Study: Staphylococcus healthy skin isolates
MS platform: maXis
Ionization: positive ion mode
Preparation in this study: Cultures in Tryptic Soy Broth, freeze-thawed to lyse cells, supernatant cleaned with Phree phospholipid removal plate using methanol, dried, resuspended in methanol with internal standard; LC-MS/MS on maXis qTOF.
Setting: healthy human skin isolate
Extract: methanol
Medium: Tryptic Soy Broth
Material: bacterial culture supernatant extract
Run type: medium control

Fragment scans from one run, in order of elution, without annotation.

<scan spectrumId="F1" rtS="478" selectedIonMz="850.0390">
<mz_values>108.9774 225.0622 227.9222 244.9265 245.0786 245.9193 248.9045 251.9168 308.9623 319.9282 332.1033 337.9489 355.9666 436.7466 451.9390 468.2940 471.9565 472.9323 491.1632 543.9578 564.9542 578.7682 584.9625 604.4241 694.0013 751.9952 782.6285 805.4549 808.0056 808.8913 808.9253 808.9740 809.0367 810.0103 816.8414 850.0384</mz_values>
<intensity_values>1736 1363 1280 2479 1446 1488 2066 1363 1116 2231 2273 1983 1611 909 1488 1363 1528 1777 1240 1280 1777 909 1611 1280 1405 1240 1322 1280 9999 2107 1777 2107 1777 2107 868 5952</intensity_values>
</scan>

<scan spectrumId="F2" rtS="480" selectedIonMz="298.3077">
<mz_values>96.9221 115.0742 181.1617 233.9040 256.2689 257.2232 257.2697 261.2622 280.2659 281.2440 298.3058</mz_values>
<intensity_values>746 803 1185 918 2008 1147 707 669 268 746 9999</intensity_values>
</scan>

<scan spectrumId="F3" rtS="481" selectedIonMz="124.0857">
<mz_values>123.0881 123.9622 124.0598 124.0863</mz_values>
<intensity_values>1362 606 606 9999</intensity_values>
</scan>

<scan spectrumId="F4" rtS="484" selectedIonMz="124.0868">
<mz_values>123.0911 123.9672 124.0329 124.0861</mz_values>
<intensity_values>763 355 382 9999</intensity_values>
</scan>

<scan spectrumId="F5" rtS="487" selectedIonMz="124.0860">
<mz_values>103.1470 124.0870</mz_values>
<intensity_values>501 9999</intensity_values>
</scan>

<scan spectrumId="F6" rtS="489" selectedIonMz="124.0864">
<mz_values>123.0873 123.1081 123.9683 124.0378 124.0637 124.0867 124.1257</mz_values>
<intensity_values>498 394 408 359 1341 9999 138</intensity_values>
</scan>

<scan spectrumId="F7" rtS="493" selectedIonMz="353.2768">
<mz_values>97.0481 223.0406 236.1145 265.1050 331.2476 331.3047 334.1788 337.3341 351.1469 351.2626 351.3157</mz_values>
<intensity_values>5475 4527 4315 5367 5789 9999 5789 3684 7368 5158 7159</intensity_values>
</scan>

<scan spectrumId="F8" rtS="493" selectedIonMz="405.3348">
<mz_values>140.9388 207.0357 317.1688 360.2849 379.3104 403.3143 405.3336</mz_values>
<intensity_values>846 600 554 1031 677 1138 9999</intensity_values>
</scan>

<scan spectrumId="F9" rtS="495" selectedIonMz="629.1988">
<mz_values>88.0488 216.9246 223.0617 224.0656 225.0350 227.0123 227.0612 227.1233 229.0125 239.0442 258.8803 282.0466 285.0114 287.0088 292.2491 297.0844 298.0793 299.0265 299.0620 299.0929 310.1403 355.0680 371.1003 372.1028 373.0599 373.0932 402.2903 430.0927 433.1036 445.1230 446.1230 447.1099 459.4464 467.2537 593.4880 609.3818</mz_values>
<intensity_values>937 937 3125 1816 1113 1094 1035 1016 1191 879 1269 1601 3164 996 1035 3945 898 879 1426 918 996 6230 9999 1523 898 957 1074 1211 918 4062 2500 2265 996 996 898 976</intensity_values>
</scan>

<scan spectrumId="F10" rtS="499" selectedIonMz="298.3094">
<mz_values>98.9204 135.1160 179.1771 187.1407 189.1624 239.2327 256.2389 257.2505 280.1611 280.2457 298.3054</mz_values>
<intensity_values>2214 1799 1833 554 1211 2214 2076 3183 2145 1730 9999</intensity_values>
</scan>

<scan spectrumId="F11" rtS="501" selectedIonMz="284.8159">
<mz_values>103.0757 140.0663 239.1305 243.1341 243.2253 283.2288</mz_values>
<intensity_values>9999 6766 2794 3530 4118 6910</intensity_values>
</scan>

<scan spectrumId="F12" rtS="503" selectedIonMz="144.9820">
<mz_values>121.9380 121.9652 144.9807</mz_values>
<intensity_values>2250 9999 8285</intensity_values>
</scan>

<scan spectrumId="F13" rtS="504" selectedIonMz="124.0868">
<mz_values>86.9894 124.0860</mz_values>
<intensity_values>270 9999</intensity_values>
</scan>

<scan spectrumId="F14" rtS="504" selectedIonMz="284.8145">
<mz_values>177.1585 189.8881 261.9297 283.2850</mz_values>
<intensity_values>9999 6981 5079 2857</intensity_values>
</scan>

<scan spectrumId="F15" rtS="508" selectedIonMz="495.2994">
<mz_values>183.0507 284.8169 408.8863 489.0563 493.2862 493.5408 495.2958</mz_values>
<intensity_values>737 2607 496 482 609 623 9999</intensity_values>
</scan>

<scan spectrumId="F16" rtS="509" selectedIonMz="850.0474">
<mz_values>175.1340 227.1234 227.9754 228.1075 228.9152 248.9137 251.1246 271.1604 288.0015 308.9589 317.9425 319.9232 345.7599 357.9609 412.9953 440.9589 446.7255 452.3327 456.2783 471.9494 481.9952 509.2257 543.9358 583.9843 594.6761 656.9946 675.8782 678.9650 684.0426 693.8276 708.4072 713.3463 807.9308 807.9797 808.9933 847.5959</mz_values>
<intensity_values>2169 1099 1127 1352 1437 1070 1493 1155 1295 1633 1014 1493 1549 873 1380 1295 845 1240 1183 1691 1183 873 1042 1775 1070 958 901 873 1070 1409 1380 958 1605 9999 2225 845</intensity_values>
</scan>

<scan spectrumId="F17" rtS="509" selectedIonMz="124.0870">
<mz_values>117.0934 124.0840</mz_values>
<intensity_values>962 9999</intensity_values>
</scan>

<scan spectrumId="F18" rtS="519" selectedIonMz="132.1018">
<mz_values>86.0918 101.9357 121.9594 132.1000</mz_values>
<intensity_values>5112 493 2063 9999</intensity_values>
</scan>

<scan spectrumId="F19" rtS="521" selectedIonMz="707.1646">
<mz_values>93.0302 146.9072 221.0779 223.0701 225.0640 226.0402 227.0344 268.9974 269.1199 281.0503 297.0722 298.0838 300.0645 301.0607 319.0345 328.8083 344.7889 345.7589 355.0610 357.0680 358.0655 361.0264 371.0328 371.1020 372.1002 373.0905 374.1253 381.2679 415.1515 430.0845 431.0964 445.1207 446.1220 447.1197 579.9924 707.1670</mz_values>
<intensity_values>690 522 443 975 847 512 591 532 512 414 561 739 660 1005 867 473 522 561 630 1271 433 601 473 1300 798 2335 798 483 512 650 611 483 759 1222 532 9999</intensity_values>
</scan>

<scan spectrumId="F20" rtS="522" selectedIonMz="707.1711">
<mz_values>221.0730 223.0560 225.0566 228.0347 241.0692 267.9962 284.0298 297.0907 299.0576 300.0722 301.0428 301.0699 343.0217 355.0609 357.0797 358.0341 360.0283 369.7162 371.1007 372.0977 373.1029 374.1009 375.1089 376.0649 407.3003 430.0917 445.1201 446.0524 447.1219 448.1150 449.1162 471.7453 579.9930 664.1906 705.2261 707.1694</mz_values>
<intensity_values>620 684 1139 949 608 1202 835 709 570 570 633 582 544 608 1076 658 1076 684 2355 1089 620 1367 1456 608 772 949 557 595 1063 873 1202 810 975 1012 861 9999</intensity_values>
</scan>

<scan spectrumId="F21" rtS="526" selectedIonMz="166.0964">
<mz_values>124.0843 166.0970</mz_values>
<intensity_values>447 9999</intensity_values>
</scan>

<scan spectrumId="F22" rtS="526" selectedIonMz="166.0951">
<mz_values>81.9939 120.0797 121.0804 124.0851 166.0943</mz_values>
<intensity_values>1362 1620 1594 1054 9999</intensity_values>
</scan>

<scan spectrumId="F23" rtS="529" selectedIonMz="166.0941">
<mz_values>121.0873 124.0899</mz_values>
<intensity_values>9999 5687</intensity_values>
</scan>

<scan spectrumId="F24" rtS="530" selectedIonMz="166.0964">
<mz_values>120.0695 124.0915 124.9304 166.0950</mz_values>
<intensity_values>2125 2300 453 9999</intensity_values>
</scan>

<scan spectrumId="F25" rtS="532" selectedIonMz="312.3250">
<mz_values>98.0379 255.1526 270.2734 271.2786 292.1870 296.2088 308.3531 310.2964</mz_values>
<intensity_values>9999 1486 9864 2297 6619 4595 7024 3647</intensity_values>
</scan>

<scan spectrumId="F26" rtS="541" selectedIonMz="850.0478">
<mz_values>173.1242 190.9035 192.1426 203.1114 209.0706 232.9288 234.0366 245.0043 287.1492 297.1173 299.9134 306.9595 312.9747 343.0542 346.7853 356.8228 373.0955 451.9480 469.9447 476.9760 500.9850 543.9655 583.9567 675.9429 675.9915 678.3895 681.5515 731.0349 795.7280 806.0987 807.8978 808.0005 808.9106 809.0093 847.8475 850.0405</mz_values>
<intensity_values>861 543 601 743 554 578 979 590 967 483 590 507 472 460 460 778 590 1462 731 566 543 543 649 720 920 472 672 566 531 483 566 9999 590 1662 566 2676</intensity_values>
</scan>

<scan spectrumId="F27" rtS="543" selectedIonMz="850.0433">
<mz_values>133.1041 155.9794 168.1118 188.9282 190.9019 191.0823 218.0087 220.9705 225.9387 232.9156 235.0844 291.1997 297.9306 299.9179 310.1952 314.1306 319.9159 333.9554 354.2550 377.0373 384.7342 431.9359 432.9470 454.9457 456.9439 481.9708 523.9538 543.9714 552.0115 605.0144 635.9686 675.9768 695.9870 808.0090 809.0037 809.9471</mz_values>
<intensity_values>691 1001 1070 950 1036 812 898 725 1105 915 1001 795 1036 2469 950 1070 881 829 760 881 1710 1433 708 795 898 795 743 1468 725 1001 915 1778 1416 9999 2486 898</intensity_values>
</scan>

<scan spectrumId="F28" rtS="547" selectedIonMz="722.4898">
<mz_values>157.1228 233.0114 243.0638 288.1530 327.0724 328.0661 329.0731 383.1422 384.1426 397.2567 439.1917 440.2075 441.2079 495.1681 495.2587 496.2679 497.2607 551.2528 551.3270 552.3300 553.3268 554.3198 607.3027 607.3912 608.3782 609.4041 663.2722 663.2925 663.4505 664.4424 665.4571 685.4233 720.4467</mz_values>
<intensity_values>365 342 376 376 1525 320 304 1640 365 326 3713 1597 889 558 5039 956 707 304 5278 2541 348 409 442 4172 1647 414 420 359 9999 2978 1188 1824 359</intensity_values>
</scan>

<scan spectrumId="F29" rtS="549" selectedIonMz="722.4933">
<mz_values>117.0715 157.1219 169.0114 177.1178 214.9837 251.0419 253.1433 291.1756 297.9356 327.0612 379.2472 383.0803 383.1365 384.0903 385.7229 418.3635 439.2021 440.2073 463.3239 495.1905 495.2558 496.2321 496.2806 498.2862 527.6796 536.2900 551.3294 552.3210 607.3959 608.4022 663.2784 663.4478 663.5969 664.4578 665.3835 685.4425</mz_values>
<intensity_values>384 567 405 445 718 870 425 709 648 516 526 1063 2125 830 536 395 1721 820 536 931 2763 779 1538 425 466 455 2885 789 2490 789 455 9999 455 4514 597 1943</intensity_values>
</scan>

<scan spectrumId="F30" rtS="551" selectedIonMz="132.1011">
<mz_values>86.0974 87.5502</mz_values>
<intensity_values>9999 2033</intensity_values>
</scan>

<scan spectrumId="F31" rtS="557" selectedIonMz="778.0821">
<mz_values>113.0717 114.0850 180.8776 217.0309 235.9759 248.1522 275.0712 286.9611 297.0742 299.0695 306.3171 337.9395 339.1893 340.1510 356.0876 369.1525 371.1102 390.9656 393.8983 410.9415 429.9444 447.1160 449.9599 454.2161 474.0196 515.2294 542.9294 561.9731 608.0323 693.8308 693.9987 694.8999 694.9809 736.0458 741.1956 778.0850</mz_values>
<intensity_values>1527 1671 1265 1312 1002 954 1384 1122 1551 1527 1122 1671 1694 931 1551 1026 1002 1146 931 1002 1265 931 1241 1002 1169 1050 954 1766 1265 1098 9999 1789 1933 4511 1789 2934</intensity_values>
</scan>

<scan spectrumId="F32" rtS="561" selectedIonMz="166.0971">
<mz_values>120.0820 166.0982</mz_values>
<intensity_values>3100 9999</intensity_values>
</scan>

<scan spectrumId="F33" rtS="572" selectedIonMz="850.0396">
<mz_values>117.0945 143.9088 203.1215 233.1831 250.9162 266.9941 281.0463 283.0164 284.9995 288.0610 288.0932 291.2069 297.0674 299.0563 299.9028 302.3421 319.9285 337.9501 355.0764 359.0053 371.1052 372.1099 373.0936 383.9465 392.1027 430.0851 463.1141 518.1401 519.1305 519.1581 647.5620 650.2643 675.9851 808.0015 809.0150 850.0317</mz_values>
<intensity_values>829 899 857 885 871 1053 1053 857 745 941 702 759 829 2934 899 702 773 787 1545 759 4409 688 1025 857 702 1461 871 702 913 716 702 801 1306 9999 1854 2261</intensity_values>
</scan>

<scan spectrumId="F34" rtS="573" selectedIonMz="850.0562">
<mz_values>85.0220 99.0662 139.0735 199.1372 223.0497 230.0654 283.1125 297.0959 297.9225 299.0629 313.1512 355.0666 356.0705 359.0282 372.1177 389.0901 409.9225 415.0355 441.9764 445.1157 446.1189 447.0238 452.9571 467.3987 503.1143 540.5095 635.0271 675.9830 685.4325 695.9902 747.5504 807.9985 808.7706 809.0068 816.2363 850.0524</mz_values>
<intensity_values>1769 1307 1589 1410 1589 1333 1999 1435 1230 2102 1640 5078 2153 1307 1717 1410 1435 1333 1487 3718 2614 1897 1435 1564 2358 1487 1384 2025 1435 1846 1615 9999 1410 2153 1692 3615</intensity_values>
</scan>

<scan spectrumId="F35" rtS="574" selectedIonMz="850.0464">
<mz_values>166.0961 167.9333 176.1359 192.1348 205.0894 215.1590 228.9731 265.9523 268.9730 285.0078 286.9751 299.0633 315.0848 319.9179 320.9145 355.0729 359.0078 371.1049 372.1045 373.0845 400.2645 406.8437 429.0836 445.1139 451.9554 451.9804 455.3415 469.3050 471.9618 543.9673 635.9691 694.9841 808.0056 809.0060 820.1888 850.0377</mz_values>
<intensity_values>826 948 596 840 1016 786 583 596 569 772 623 772 962 651 623 1857 1246 3672 1409 826 637 583 826 569 677 826 691 704 677 732 759 718 9999 2141 637 3835</intensity_values>
</scan>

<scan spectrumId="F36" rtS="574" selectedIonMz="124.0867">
<mz_values>123.0732 123.0932 123.8847 124.0856</mz_values>
<intensity_values>389 562 517 9999</intensity_values>
</scan>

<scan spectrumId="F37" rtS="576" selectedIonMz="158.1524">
<mz_values>125.0575 158.1501</mz_values>
<intensity_values>1439 9999</intensity_values>
</scan>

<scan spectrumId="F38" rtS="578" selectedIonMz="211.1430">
<mz_values>183.1461 211.1443</mz_values>
<intensity_values>512 9999</intensity_values>
</scan>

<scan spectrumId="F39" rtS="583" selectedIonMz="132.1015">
<mz_values>86.0672 86.0970 132.0998</mz_values>
<intensity_values>2490 3654 9999</intensity_values>
</scan>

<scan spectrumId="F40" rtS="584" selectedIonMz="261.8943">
<mz_values>192.0562 201.8838 227.1227 237.8721 260.1324</mz_values>
<intensity_values>8032 5902 2623 9999 7869</intensity_values>
</scan>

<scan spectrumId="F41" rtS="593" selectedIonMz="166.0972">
<mz_values>120.0799 124.0548 124.0872 125.0819 166.0948</mz_values>
<intensity_values>4604 1959 7524 1237 9999</intensity_values>
</scan>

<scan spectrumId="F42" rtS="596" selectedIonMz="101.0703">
<mz_values>100.1120 101.0725</mz_values>
<intensity_values>1528 9999</intensity_values>
</scan>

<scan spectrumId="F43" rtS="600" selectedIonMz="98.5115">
<mz_values>86.9896 89.0056 89.9435 89.9581 96.0122 97.0066</mz_values>
<intensity_values>9999 8554 7238 5789 2238 9999</intensity_values>
</scan>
